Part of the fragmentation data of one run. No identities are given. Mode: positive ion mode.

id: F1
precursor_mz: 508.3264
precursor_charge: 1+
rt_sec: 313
masses: [60.011, 66.095, 90.977, 107.086, 121.165, 135.117, 165.092, 218.082, 240.240, 280.021, 319.033, 339.270, 357.281, 508.326]
heights: [4, 3, 11, 7, 4, 5, 5, 5, 5, 5, 5, 11, 6, 100]

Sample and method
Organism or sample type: Homo sapiens
Mass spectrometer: Q Exactive
Preparation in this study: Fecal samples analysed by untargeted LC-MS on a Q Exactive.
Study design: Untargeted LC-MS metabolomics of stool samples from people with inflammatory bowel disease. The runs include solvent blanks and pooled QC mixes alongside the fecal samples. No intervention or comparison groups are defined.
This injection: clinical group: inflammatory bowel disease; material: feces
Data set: IBD Stool Samples Metabolomics
